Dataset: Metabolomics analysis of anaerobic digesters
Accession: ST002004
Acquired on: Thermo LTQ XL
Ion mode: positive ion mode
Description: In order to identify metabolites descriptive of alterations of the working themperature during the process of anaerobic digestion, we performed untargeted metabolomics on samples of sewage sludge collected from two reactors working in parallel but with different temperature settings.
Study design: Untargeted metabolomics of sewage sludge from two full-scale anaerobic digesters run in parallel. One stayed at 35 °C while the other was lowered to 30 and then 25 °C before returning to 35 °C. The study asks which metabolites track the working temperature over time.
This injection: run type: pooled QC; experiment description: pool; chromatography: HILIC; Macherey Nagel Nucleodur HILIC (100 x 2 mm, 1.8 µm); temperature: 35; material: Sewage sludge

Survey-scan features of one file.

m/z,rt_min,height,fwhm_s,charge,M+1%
325.072,18.06,1.8e4,42,-,-
255.989,18.06,1.1e4,33,-,-
191.022,18.06,8.7e3,13,-,-
183.061,18.06,7.6e3,15,-,-
326.067,18.07,1.2e4,20,-,-
344.166,18.09,1.8e4,55,-,-
241.528,18.09,1.4e4,7,-,-
112.896,18.10,2.4e4,18,-,-
131.117,18.10,7.7e3,10,-,-
164.106,18.12,4.1e4,4,-,-
114.091,18.12,2.0e4,21,-,-
194.550,18.12,9.5e3,10,-,-
64.015,18.13,4.0e5,6,-,-
242.087,18.13,1.1e4,34,-,-
546.399,18.15,1.0e4,8,-,-
305.156,18.15,9.1e3,8,-,-
261.130,18.16,8.9e3,23,-,-
164.112,18.18,5.1e4,11,-,-
286.106,18.18,1.4e4,30,-,-
117.113,18.19,1.3e4,32,-,-
420.279,18.22,1.1e4,5,-,-
217.104,18.22,9.5e3,22,-,-
411.322,18.22,7.9e3,4,-,-
139.989,18.24,8.3e3,30,-,-
59.066,18.24,7.6e3,27,-,-
202.027,18.25,1.2e4,27,-,-
118.086,18.27,1.4e4,13,-,-
146.099,18.27,1.3e4,6,-,-
317.989,18.27,8.4e3,5,-,-
165.109,18.28,2.1e5,37,1,6
200.025,18.28,2.8e4,6,-,-
219.036,18.30,1.1e4,10,-,-
131.162,18.30,9.3e3,14,-,-
198.950,18.31,1.2e4,4,-,-
81.520,18.31,1.0e4,10,-,-
256.951,18.31,8.4e3,26,-,-
166.114,18.33,1.1e4,4,-,-
199.180,18.33,1.0e4,82,-,-
330.336,18.33,8.8e3,11,-,-
305.156,18.33,8.0e3,9,-,-
